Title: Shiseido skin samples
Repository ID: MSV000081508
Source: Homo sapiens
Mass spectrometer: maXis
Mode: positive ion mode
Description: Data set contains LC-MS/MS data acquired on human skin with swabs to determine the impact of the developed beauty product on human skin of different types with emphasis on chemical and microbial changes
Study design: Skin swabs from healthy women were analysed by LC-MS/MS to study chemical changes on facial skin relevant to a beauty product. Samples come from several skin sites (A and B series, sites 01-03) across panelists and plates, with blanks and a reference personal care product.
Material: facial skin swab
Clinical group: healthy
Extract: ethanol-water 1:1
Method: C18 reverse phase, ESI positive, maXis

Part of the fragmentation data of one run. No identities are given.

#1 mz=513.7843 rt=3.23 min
133.0868  67.6
144.0774  64.0
151.0928  56.9
173.0803  66.2
177.1159  64.5
217.1065  57.8
218.1070  80.4
305.1574  83.6
349.1867  99.5
361.1843  100.0
437.3166  57.8
479.2537  60.0
489.2604  58.2
489.7629  74.2

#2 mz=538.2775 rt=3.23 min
261.1321  7.4
262.1474  6.0
305.1567  9.3
306.1579  6.6
349.1813  12.3
393.2105  7.3
394.2218  8.1
417.2734  7.7
511.2800  11.1
514.2490  7.0
535.2616  14.5
535.7713  14.4
536.2672  6.1
538.2774  100.0

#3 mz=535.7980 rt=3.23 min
173.0846  100.0
195.1222  61.6
219.1228  39.7
265.1026  38.5
289.1593  38.9
305.1543  87.4
327.2048  44.6
341.1404  70.8
354.1068  41.1
420.0996  44.1
471.0109  46.3
479.2817  41.5
481.2524  52.0
525.2908  57.2

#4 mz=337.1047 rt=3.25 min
167.1100  15.0
219.0734  17.3
233.0759  12.9
275.1632  12.7
290.8899  12.0
295.0538  17.2
297.2386  16.1
299.1092  22.1
317.1560  9.7
317.1942  13.5
321.2079  8.1
330.8892  7.8
335.2328  11.7
337.1078  100.0

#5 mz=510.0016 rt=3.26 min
181.0480  35.1
233.0820  26.6
300.9360  27.4
306.1392  23.5
334.1003  22.3
354.6710  24.7
446.4777  27.6
472.3923  27.9
491.1856  26.4
498.5002  68.8
499.0042  27.6
507.2302  32.4
507.5015  100.0
507.9985  41.7

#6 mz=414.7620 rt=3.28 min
85.1021  22.7
133.0849  51.3
177.1094  35.6
207.1060  20.1
221.1422  34.9
233.0768  100.0
234.0908  22.9
283.1684  21.5
295.2647  23.7
299.8998  19.0
332.0973  17.3
373.1606  18.7
389.0888  20.6
406.2442  18.3

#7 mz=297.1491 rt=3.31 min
151.0342  18.2
209.0484  14.1
211.0708  14.3
212.0726  14.1
223.0794  14.1
237.0449  22.9
237.0962  19.3
238.0912  24.0
263.2399  14.8
275.2600  15.7
279.1380  54.6
280.1398  46.0
295.1939  18.5
297.1532  100.0

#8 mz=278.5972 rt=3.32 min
109.0253  8.7
135.0087  7.7
182.0643  7.5
185.1088  8.3
186.0580  7.1
225.0922  10.8
230.9293  9.9
233.1308  7.7
237.0366  7.9
237.1107  7.7
248.9344  10.0
258.1028  8.0
266.9444  7.2
267.0873  100.0

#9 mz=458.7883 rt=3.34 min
89.0598  54.5
133.0860  100.0
134.0882  14.3
164.0994  9.2
166.0898  17.6
175.0978  27.2
177.1131  53.4
178.1154  8.0
210.1096  11.8
221.1454  9.8
239.1465  11.1
243.1528  20.9
327.2021  8.0
353.2176  10.4

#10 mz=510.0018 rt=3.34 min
177.1091  19.5
181.0557  27.5
210.0788  21.6
338.9239  23.2
347.3294  19.5
416.4247  27.1
460.5555  20.0
466.7102  23.4
473.2491  23.2
477.5204  25.9
480.5791  26.6
498.4839  45.4
498.5951  20.0
507.5049  100.0

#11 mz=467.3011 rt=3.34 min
89.0589  18.1
131.0692  16.6
133.0854  100.0
166.0893  10.4
177.1112  71.4
188.1086  9.3
221.1385  32.7
232.1228  11.2
277.0897  8.9
283.1818  9.8
327.2041  11.7
458.7889  20.2
461.2659  23.8
461.7656  14.5

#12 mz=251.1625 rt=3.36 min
101.0621  11.1
113.0612  2.1
198.9032  6.0
198.9356  11.9
200.9376  5.9
209.9549  10.1
213.9294  7.4
216.9364  22.4
232.9273  6.2
233.1183  8.2
234.0939  6.7
234.9558  43.5
245.9919  6.4
251.1625  100.0

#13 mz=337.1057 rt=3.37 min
101.0579  7.6
119.0883  8.2
139.0435  11.1
155.1033  10.3
206.1240  7.5
219.0946  7.3
249.1361  8.7
277.0686  8.8
280.1238  7.4
298.9295  9.8
308.9087  12.0
335.1789  32.4
335.2527  9.3
337.1041  100.0

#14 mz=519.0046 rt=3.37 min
87.0476  17.8
229.9447  18.5
241.1197  21.5
249.1544  18.5
334.8658  19.2
413.0027  22.9
439.0877  20.8
446.7129  17.9
465.8872  18.5
491.3039  19.7
498.5047  32.9
507.5016  100.0
507.9900  33.0
517.0010  22.6

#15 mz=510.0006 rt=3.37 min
124.0346  25.9
137.0600  32.8
235.0997  23.1
263.9116  33.1
283.9637  27.3
290.8939  30.0
380.0468  28.7
385.4761  22.3
439.1858  25.6
473.2155  29.5
498.4965  51.2
498.9916  26.7
507.5001  100.0
509.9956  26.7

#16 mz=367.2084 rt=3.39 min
123.0401  11.9
135.1164  8.4
177.1142  9.7
179.0722  13.5
209.1266  9.1
231.1006  10.4
251.1285  19.5
252.1260  13.0
280.1231  9.6
293.0582  9.3
307.1937  14.6
308.1685  9.6
365.1976  19.0
367.2095  100.0

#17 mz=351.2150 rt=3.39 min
147.0963  9.6
202.0972  10.8
207.1058  6.9
209.0398  6.4
219.0348  6.7
255.9940  5.8
268.8714  9.0
293.1407  6.0
305.1735  5.5
333.2005  7.1
336.1443  5.7
343.9118  5.7
349.1870  8.4
351.2130  100.0

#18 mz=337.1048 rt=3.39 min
196.0818  8.2
205.0914  10.5
216.9545  8.2
233.0683  12.1
249.0903  9.4
262.1167  8.5
271.1336  9.4
293.1436  7.7
302.1454  6.6
307.0152  7.9
321.1245  11.5
326.8606  7.4
335.1732  100.0
337.1049  87.9

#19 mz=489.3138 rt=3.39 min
89.0618  30.1
133.0858  100.0
177.1105  67.6
188.1053  10.3
221.1368  20.0
233.0677  10.3
254.1390  11.4
276.1549  16.5
277.0994  8.8
321.1169  10.5
472.2873  13.2
472.7823  9.2
483.2805  66.4
483.7780  15.2

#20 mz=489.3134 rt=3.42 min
95.0479  14.8
121.0662  14.8
133.0864  100.0
177.1134  25.1
231.1228  16.9
253.0385  17.7
311.0768  16.3
426.4473  18.1
469.2552  16.6
472.2819  17.7
481.2977  28.4
481.7881  17.1
483.2839  48.3
483.7832  20.8

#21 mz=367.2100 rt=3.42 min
161.0578  14.1
173.0144  11.4
197.0858  12.4
231.1402  10.0
251.0776  10.1
251.1235  14.7
252.1306  25.2
254.9703  11.0
263.9157  11.1
293.1315  13.9
309.1700  18.4
365.1398  18.3
365.1917  27.6
367.2109  100.0

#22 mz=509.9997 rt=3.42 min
89.0594  100.0
102.0723  29.0
133.0864  77.2
152.0591  25.7
177.1128  83.6
178.1133  23.9
188.1056  23.0
256.9778  25.3
327.2007  25.9
494.7983  37.9
498.4940  74.3
503.3080  37.0
507.5026  68.1
508.4936  28.8

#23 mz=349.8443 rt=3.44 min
175.0836  19.3
189.0443  17.4
207.0541  21.4
218.0969  31.7
233.7875  17.8
251.0781  43.9
262.1230  20.2
277.0939  33.1
292.8936  19.5
321.1172  41.1
330.9373  19.0
339.0594  18.1
347.1450  18.6
349.8477  100.0

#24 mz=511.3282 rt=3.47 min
89.0579  69.8
107.0712  30.7
238.9660  28.2
283.1735  31.2
284.1454  28.2
337.1690  29.0
465.1376  29.2
466.5703  30.4
477.4091  30.4
505.2938  76.0
507.4968  100.0
507.9850  48.3
509.2895  27.0
509.7648  29.4

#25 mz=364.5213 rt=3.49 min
89.0451  38.4
89.0608  63.0
131.0566  41.3
152.0631  72.2
189.0563  39.8
218.1000  68.3
231.0560  38.4
233.0693  75.4
251.0824  100.0
277.0938  67.6
280.0993  42.0
283.1762  55.5
306.1587  42.3
347.1783  59.1

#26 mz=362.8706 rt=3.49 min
89.0580  62.5
133.0845  62.1
146.0688  53.1
189.0457  85.2
197.1070  50.0
205.0872  60.2
218.0951  100.0
233.0686  64.8
234.1081  59.4
251.0792  85.2
271.1315  43.8
283.1757  52.3
284.1346  63.7
341.0976  52.7

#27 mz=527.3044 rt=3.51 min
87.0575  54.9
89.0583  48.7
107.0739  59.9
133.0842  63.1
166.0951  40.6
175.0793  100.0
177.1104  67.6
239.0904  39.6
277.9276  46.4
281.1032  61.3
350.9685  45.5
429.3443  41.0
453.9511  41.9
525.2693  39.2

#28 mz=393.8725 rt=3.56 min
89.0615  8.3
133.0868  15.1
174.0730  5.6
177.1130  9.0
189.0425  7.8
233.0704  8.1
234.0726  5.9
251.0771  7.5
277.0943  9.4
283.1770  7.1
284.1374  6.3
321.1208  7.3
327.2022  5.7
393.8738  100.0

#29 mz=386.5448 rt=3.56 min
80.0550  38.6
87.0418  47.8
89.0610  98.1
133.0874  100.0
137.0862  29.6
139.0526  24.7
177.1149  48.0
216.0748  25.2
221.1542  25.7
232.1346  65.4
233.0698  48.7
307.1553  24.2
334.8617  25.2
372.8490  27.1

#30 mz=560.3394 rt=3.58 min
89.0609  100.0
131.0698  45.0
133.0885  47.1
133.1116  29.7
177.1087  42.2
178.1117  33.9
201.1195  36.2
217.0856  25.8
221.1448  26.8
240.1168  28.4
375.8572  26.3
386.9227  39.1
393.2205  34.1
545.3608  29.7

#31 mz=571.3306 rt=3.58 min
89.0596  100.0
117.0900  33.1
133.0851  69.6
177.1108  72.2
262.1244  25.4
283.1737  39.4
334.1164  25.4
353.2180  26.6
359.1521  39.6
402.4433  24.6
436.8292  31.2
443.1698  38.9
568.3545  28.5
569.3250  26.8

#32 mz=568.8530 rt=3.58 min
133.0862  47.6
166.0884  29.6
177.1121  25.7
198.0799  9.9
221.1415  18.0
267.0987  9.4
269.0307  10.4
293.6780  10.2
299.1307  11.3
310.9277  13.0
408.8734  11.7
436.8445  10.8
560.3378  10.3
567.3373  100.0

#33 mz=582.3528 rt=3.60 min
89.0597  44.9
117.0922  8.4
131.0695  4.5
133.0865  100.0
177.1125  61.8
199.1238  6.9
219.1166  4.5
221.1389  27.6
239.1492  5.8
243.1475  5.8
265.1645  10.3
283.1734  7.9
309.1888  4.8
327.2062  9.2

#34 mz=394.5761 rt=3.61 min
87.0408  27.5
89.0584  86.5
107.1309  28.0
111.0716  32.1
133.0849  99.3
150.1029  23.9
177.1104  100.0
225.1329  21.0
283.1773  38.1
310.3729  25.0
311.2499  26.3
350.9024  23.6
374.0945  21.4
377.8820  24.8

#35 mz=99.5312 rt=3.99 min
84.9341  12.5
88.0255  100.0

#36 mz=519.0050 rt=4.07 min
133.0912  34.9
146.0965  38.7
177.1138  37.7
201.1070  36.3
219.1158  45.8
239.1439  34.2
266.8463  43.3
411.1396  33.4
491.2816  35.2
498.4895  100.0
501.5041  34.5
507.5110  86.6
508.0154  52.4
513.2469  41.6

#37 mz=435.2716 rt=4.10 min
137.0622  11.5
203.0036  11.4
267.1551  10.4
295.2500  9.1
297.0894  11.5
311.1147  10.8
343.8302  11.9
375.7014  11.1
414.1196  10.6
418.9445  13.0
433.1177  9.9
433.1404  11.7
433.2482  10.3
435.2734  100.0

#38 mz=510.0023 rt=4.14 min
95.0049  12.5
133.0849  28.9
147.0982  17.4
217.1197  13.2
245.1062  12.5
251.0788  12.5
393.2061  12.9
399.1577  13.6
498.4909  53.7
504.2560  15.7
507.3000  22.2
507.4973  100.0
507.7787  12.4
508.0002  37.3

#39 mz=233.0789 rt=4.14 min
191.9422  11.7
197.0543  5.8
216.9977  7.5
222.1142  10.0
227.9582  7.1
230.7646  4.3
233.0800  100.0

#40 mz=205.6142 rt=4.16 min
116.0344  25.8
116.9952  19.9
155.0718  30.2
157.0903  30.7
167.0923  34.5
176.0959  77.2
188.9942  28.1
191.0359  26.6
193.0567  44.2
194.1035  98.5
195.1017  24.5
201.2349  8.2
203.1118  100.0
204.1141  34.5

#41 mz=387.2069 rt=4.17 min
231.1031  21.4
235.0933  13.4
247.0796  16.8
287.1227  28.7
295.8955  15.6
310.1160  13.1
313.2004  13.4
333.8672  14.1
351.1899  21.2
362.8748  15.8
370.2020  25.6
371.3097  15.8
379.8907  19.6
387.2026  100.0

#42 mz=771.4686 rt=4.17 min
95.0843  17.8
267.0298  11.4
283.0891  10.9
334.1302  11.3
365.4472  11.0
479.2314  12.5
585.4565  11.4
598.0029  14.8
700.6104  12.5
707.5673  12.1
767.9294  12.7
768.5387  13.0
769.4282  12.9
771.4686  100.0

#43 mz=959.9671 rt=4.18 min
175.0732  29.7
341.0150  25.6
412.2224  30.9
489.6929  26.2
496.3093  25.6
522.0165  35.9
545.1823  28.5
658.4740  27.3
704.2100  27.3
776.3668  34.4
789.9778  27.9
934.7049  39.7
957.9784  36.2
959.9801  100.0

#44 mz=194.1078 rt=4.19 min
130.9668  46.0
135.0549  30.8
152.9935  41.2
156.9530  26.3
157.9391  27.3
158.9678  24.6
176.0021  20.8
176.9871  100.0
177.1299  23.9
183.0170  25.3

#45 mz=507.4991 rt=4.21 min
153.0907  10.5
166.0231  9.1
218.1488  9.5
342.9139  8.7
343.9019  9.8
349.2032  11.3
364.8615  9.6
404.4885  10.9
453.9296  10.2
498.4843  22.4
502.9176  11.7
505.2579  13.0
505.3134  14.6
507.5000  100.0

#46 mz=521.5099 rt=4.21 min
133.0852  37.4
159.0257  27.8
161.1351  22.9
273.0119  27.0
308.0122  31.2
348.8666  22.6
419.2517  27.8
453.9494  26.5
498.4941  77.1
498.6660  26.8
507.4942  100.0
507.9923  22.6
519.2940  44.7
519.3434  27.5

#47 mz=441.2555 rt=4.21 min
96.0997  14.6
103.0756  30.4
104.0762  15.5
147.1036  15.1
177.1100  13.1
191.0556  12.7
202.1053  17.1
249.1647  13.0
310.1162  14.6
342.2125  13.3
376.9611  13.0
377.8766  14.6
438.7452  16.2
441.2597  100.0

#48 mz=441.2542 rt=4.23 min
89.0601  55.6
103.0745  56.8
131.0677  35.6
203.0573  40.0
212.9197  60.8
227.0902  36.8
245.0465  41.6
249.1015  38.4
328.1849  37.6
356.8021  48.0
380.9140  38.8
426.9189  36.0
438.7562  55.2
441.2573  100.0

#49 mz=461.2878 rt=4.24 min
89.0619  29.4
103.0754  100.0
117.0909  26.4
133.0863  25.9
147.1029  64.4
177.1098  28.0
199.0900  23.0
246.1394  21.2
297.1458  21.4
349.8596  21.7
363.1928  25.2
376.0044  23.0
389.8566  25.9
458.7138  19.8

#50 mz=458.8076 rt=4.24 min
103.0748  100.0
117.0865  21.3
147.1086  22.0
161.1156  18.4
177.1105  38.1
223.1086  18.0
235.1587  26.9
283.1667  18.4
341.8512  24.1
357.2103  16.1
363.1870  17.8
368.8723  21.0
409.0496  17.3
421.2412  19.6

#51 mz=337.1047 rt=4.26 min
109.1003  14.7
151.1109  17.2
168.9252  14.0
247.0938  15.1
255.1570  16.4
272.8858  17.6
292.8817  14.2
309.8768  15.7
317.2087  14.2
321.1641  13.2
321.1894  16.4
326.9135  13.2
335.2247  26.1
337.1071  100.0

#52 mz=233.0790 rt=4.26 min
201.0803  6.0
202.0868  9.2
207.0581  5.1
216.1873  9.0
233.0795  100.0

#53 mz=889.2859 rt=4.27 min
89.0620  30.7
327.1227  38.9
361.1577  35.5
397.1466  28.6
438.1327  35.5
439.1304  46.7
474.1436  30.4
608.2057  29.5
612.8606  39.2
621.9488  35.2
664.1967  33.7
665.2273  43.4
666.2133  30.1
889.2956  100.0

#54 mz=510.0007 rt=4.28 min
133.0844  19.5
177.1077  12.0
234.9603  11.2
248.9303  11.4
460.4973  12.8
498.5006  32.0
498.9919  16.5
507.2323  12.6
507.2989  100.0
507.5047  49.3
507.7970  45.8
507.9943  17.6
508.3030  30.0
508.4939  16.8

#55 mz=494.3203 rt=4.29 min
103.0758  100.0
117.0896  27.9
133.0861  30.4
147.1024  26.0
161.1182  28.8
173.1204  14.7
177.1112  52.5
242.9114  14.0
263.1536  14.0
407.4806  16.7
436.8314  18.8
457.1963  14.4
462.2465  14.2
477.9053  16.7

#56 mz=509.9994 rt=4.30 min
109.0636  14.3
178.0603  13.4
227.1577  13.1
404.4955  13.3
455.8483  13.7
498.4861  47.0
498.9980  14.8
507.2993  45.1
507.4978  100.0
507.7914  14.1
507.8246  18.8
507.9948  18.0
508.2840  18.9
508.3187  13.4

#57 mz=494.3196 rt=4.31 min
89.0609  56.8
103.0733  43.9
119.0984  31.7
133.0962  25.8
158.0906  30.8
171.0747  27.1
309.1913  31.4
321.8431  34.6
378.6561  27.1
390.3528  25.8
475.2722  26.2
479.1262  25.1
491.2897  25.1
492.2902  100.0

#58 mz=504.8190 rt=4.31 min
103.0733  72.7
117.0907  100.0
133.0844  77.8
147.1020  65.4
162.1021  42.7
210.1134  43.6
275.1447  56.0
315.1911  54.3
320.1245  42.7
389.8481  44.4
453.2445  43.6
485.9427  44.9
486.2706  48.7
502.6035  50.9

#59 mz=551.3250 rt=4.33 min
87.0451  5.1
103.0747  10.3
133.0860  10.5
147.1021  10.9
158.0944  5.0
177.1167  6.8
351.0941  5.0
437.2481  5.7
486.0488  5.1
526.9948  7.3
548.3074  8.1
548.8418  14.1
549.3537  8.7
551.3201  100.0

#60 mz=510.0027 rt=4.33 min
133.0830  13.6
177.1086  16.2
191.1108  12.6
219.1273  15.3
227.0128  13.1
315.1505  12.8
386.4757  14.5
433.5003  20.1
498.5007  33.1
499.0122  28.1
507.2962  37.4
507.4993  100.0
507.9934  13.9
508.3279  21.1

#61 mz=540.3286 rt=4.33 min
87.0833  27.2
103.0783  100.0
117.0913  29.9
131.1105  33.8
133.0887  65.2
147.1017  60.4
177.1124  37.1
192.1328  27.6
219.1205  30.1
311.2041  29.5
498.4922  88.8
507.4973  68.0
507.9976  28.8
509.9975  33.8

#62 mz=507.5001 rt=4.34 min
89.0597  53.8
103.0715  35.1
131.0720  36.4
133.0925  43.3
151.0811  32.9
178.0598  31.9
189.1118  38.3
305.8388  31.9
359.0574  44.6
454.9293  47.8
498.4919  100.0
498.9904  59.8
505.3217  63.3
507.5036  66.4

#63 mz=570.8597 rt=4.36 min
89.0590  60.8
103.0736  50.3
117.0869  64.1
130.0944  34.4
133.0869  77.2
147.0997  56.9
163.0990  34.4
177.1178  46.1
188.0948  35.9
221.1348  38.3
289.1350  38.6
364.3352  36.2
380.8607  35.0
570.8583  100.0

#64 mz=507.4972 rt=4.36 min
196.0868  39.1
239.1344  42.1
404.4897  48.5
418.1696  50.1
432.9393  37.4
435.2326  41.4
441.8245  41.1
451.4924  46.8
453.9547  45.8
498.4892  100.0
499.3539  40.7
505.2659  62.0
505.3409  42.4
507.4959  96.3

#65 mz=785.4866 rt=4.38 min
177.0559  3.5
180.1357  3.5
200.1162  3.0
273.1012  2.9
301.1151  2.7
318.0981  3.8
476.1358  2.6
551.2897  3.8
577.2155  2.7
586.7410  3.6
625.8480  3.0
632.0090  2.8
782.5366  4.7
785.4853  100.0

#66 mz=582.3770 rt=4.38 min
87.0464  21.5
89.0614  27.2
103.0748  100.0
117.0886  36.3
129.0824  25.7
133.0860  33.4
147.0988  49.1
161.1169  31.8
177.1132  30.1
297.6879  28.2
329.1231  22.5
406.4797  22.9
580.3373  47.6
580.8366  42.7

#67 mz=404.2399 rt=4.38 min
103.0748  100.0
117.0916  60.5
173.0972  34.3
188.1151  37.8
192.1217  42.3
199.0917  31.5
202.1077  36.4
221.0662  31.1
274.1037  28.3
290.1006  39.5
321.3719  39.2
332.8657  29.0
370.8823  28.3
386.8798  52.4

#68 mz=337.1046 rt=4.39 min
99.0428  14.4
102.0867  17.9
108.0752  16.0
181.0507  13.2
231.9848  12.1
239.0632  6.1
239.1638  17.0
254.8846  9.0
317.0489  5.1
319.1516  13.0
320.8868  13.8
335.1522  16.4
335.2336  12.4
337.1052  100.0

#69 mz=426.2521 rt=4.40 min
103.0751  65.4
104.0789  17.1
147.1016  38.5
199.0904  21.4
202.1207  16.6
205.1643  14.8
235.0625  15.4
250.0881  14.7
302.9044  16.0
339.3929  14.7
353.2179  17.2
358.1980  15.3
424.2732  20.7
426.2481  100.0

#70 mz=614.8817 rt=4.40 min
103.0773  85.7
117.0948  68.4
133.0842  100.0
147.1048  99.6
165.0997  48.7
272.2533  36.3
284.1645  36.3
325.1116  37.5
326.0760  37.5
423.7467  39.0
498.8062  40.9
613.0377  45.6
613.3196  40.6
614.8764  86.1

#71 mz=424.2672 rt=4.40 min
89.0627  69.8
90.9798  41.3
103.0742  44.2
104.0809  66.1
117.0889  100.0
133.0858  46.3
177.1106  69.8
235.1478  40.5
247.1098  43.8
332.2243  49.2
404.2489  69.0
410.8810  38.0
417.7360  46.7
421.9035  76.0

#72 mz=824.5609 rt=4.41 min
103.0751  35.4
131.0895  16.9
147.0986  13.2
199.1403  13.3
296.1014  13.8
330.0589  12.6
384.0593  12.6
449.1072  12.9
481.2682  15.0
524.3873  24.4
569.3375  15.9
747.8992  14.7
753.9919  15.3
824.5629  100.0

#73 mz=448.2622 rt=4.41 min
103.0743  19.9
117.0896  12.1
133.0658  10.9
133.0865  7.5
147.1007  11.4
153.0667  6.8
177.1124  16.2
221.1412  7.0
265.7386  6.7
389.3930  8.3
445.7575  7.6
445.7915  8.0
446.2895  7.8
448.2671  100.0

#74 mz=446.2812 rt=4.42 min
103.0758  100.0
117.0917  15.8
133.0853  42.0
147.1002  42.4
161.1219  16.7
173.1003  14.9
175.1390  15.1
177.1119  35.3
180.1054  14.4
221.1418  34.2
224.1323  16.4
253.1674  26.1
253.9122  16.9
285.1394  17.2

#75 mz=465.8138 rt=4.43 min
89.0612  16.1
103.0758  100.0
117.0907  74.3
133.0851  24.9
147.1028  29.9
161.1180  43.5
177.1092  26.0
235.1506  14.7
276.1770  13.7
297.1886  23.1
347.9703  13.9
428.8520  19.5
446.8590  24.0
446.9613  13.4

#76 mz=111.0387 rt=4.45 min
88.0225  94.6
88.0412  18.3
97.0282  100.0
103.0238  39.1

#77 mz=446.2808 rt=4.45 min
103.0761  100.0
117.0907  55.7
123.0802  33.1
180.1027  31.5
217.0706  28.1
239.1418  27.9
244.9116  26.0
249.1385  47.4
263.1850  26.3
292.8642  25.5
297.1327  24.2
350.8665  23.7
369.0227  24.7
424.9247  27.6

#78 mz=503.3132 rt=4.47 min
103.0754  100.0
117.0890  18.5
133.0858  65.7
135.0868  12.2
147.1027  37.2
160.0885  12.1
161.1125  18.2
177.1135  29.7
178.1130  19.0
191.1233  23.4
199.0930  23.4
221.1431  13.5
279.1938  16.1
317.1806  15.0

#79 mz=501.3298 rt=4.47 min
103.0753  100.0
104.0800  16.0
117.0901  47.5
131.1091  9.3
133.0894  20.8
147.1014  14.9
148.1010  8.9
177.1130  36.0
184.1203  10.6
191.1319  14.9
235.1544  13.3
253.1645  10.5
297.1982  10.1
499.3004  30.0

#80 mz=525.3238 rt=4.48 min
89.0590  15.7
103.0751  100.0
104.0806  12.7
117.0920  24.1
131.0679  10.2
133.0858  32.4
133.1123  9.4
147.0976  23.9
164.1054  9.0
165.1099  9.1
177.1125  30.1
321.8905  7.9
477.9372  8.5
522.3154  9.0

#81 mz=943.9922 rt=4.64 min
95.0497  4.6
107.0844  3.3
181.0773  3.3
276.1304  5.0
277.1234  3.3
319.1874  3.1
365.2692  5.5
389.7032  3.1
390.7344  3.1
433.9517  3.2
672.0453  4.2
793.7783  5.1
928.4725  3.4
943.9908  100.0

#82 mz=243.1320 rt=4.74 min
129.0935  18.9
176.9542  27.1
202.8614  19.1
216.1147  33.0
222.0104  18.5
223.1163  47.8
230.8214  20.8
233.1274  20.5
234.1265  70.1
234.1756  23.0
234.2277  21.9
234.7339  17.5
240.0227  39.9
243.1290  100.0

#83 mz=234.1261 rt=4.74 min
131.0070  17.6
134.9442  18.4
139.0285  22.7
176.9515  28.7
182.9649  16.2
194.9557  23.1
204.0097  23.3
222.0098  35.5
223.1151  28.2
225.1190  67.3
226.1388  17.8
230.9938  37.5
232.1292  47.1
234.1259  100.0

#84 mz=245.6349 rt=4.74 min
84.0813  27.5
133.0860  27.5
176.9518  28.5
194.9623  27.2
205.1072  29.4
212.9740  45.6
215.1210  43.4
223.1209  55.3
232.1202  90.0
234.1269  50.5
235.1269  62.2
240.0220  27.8
241.0814  35.6
243.1326  100.0

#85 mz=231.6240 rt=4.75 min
88.0777  100.0
178.9627  13.1
194.9642  51.8
203.9995  94.1
213.9723  59.9
214.1103  55.5
214.9895  44.5
223.7568  71.5
226.2144  36.5

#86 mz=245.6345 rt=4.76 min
133.0894  64.1
152.9564  66.0
166.9967  56.9
181.0394  77.8
197.0795  47.1
212.9757  92.1
222.0096  54.2
227.0690  51.6
230.9231  66.0
232.0298  65.4
232.1306  100.0
234.1300  48.4
243.1222  76.5
244.1258  47.1

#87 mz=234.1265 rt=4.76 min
88.0716  89.5
163.9574  100.0
170.9637  93.0
176.0859  85.2
176.9547  72.2
189.1677  96.5
193.1033  64.4
194.9407  72.2
202.0404  61.8
212.9749  75.7
213.1146  85.2
214.1104  71.3
217.1705  69.6
218.0153  83.5

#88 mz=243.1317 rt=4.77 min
188.9709  35.9
204.0026  66.4
212.2375  57.3
214.1154  74.0
215.0418  56.5
233.9573  61.1
234.1327  100.0
239.9459  38.9

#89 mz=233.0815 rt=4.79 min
93.0658  7.6
105.0523  21.8
117.0674  16.0
150.0999  19.3
151.0572  15.7
155.0274  7.2
165.0704  8.8
171.0393  18.0
186.9508  17.7
193.0813  11.7
199.0687  11.7
215.0620  19.5
222.0825  21.8
233.0777  100.0

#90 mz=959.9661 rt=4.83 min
85.0411  18.5
132.9892  18.1
195.1094  22.7
213.1303  18.9
233.2310  24.5
403.1379  19.6
422.8859  21.6
464.3792  19.4
470.2538  20.9
688.1557  26.0
741.2236  20.3
930.2869  22.7
958.0496  18.3
959.9577  100.0

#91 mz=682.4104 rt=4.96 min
101.0934  40.6
103.0707  43.5
115.0750  38.1
131.1053  40.2
235.1514  57.8
255.1040  36.9
320.0292  39.4
427.3148  37.7
461.7934  40.2
537.8279  41.8
541.5223  39.4
616.3885  43.5
679.9254  100.0
680.4282  57.0
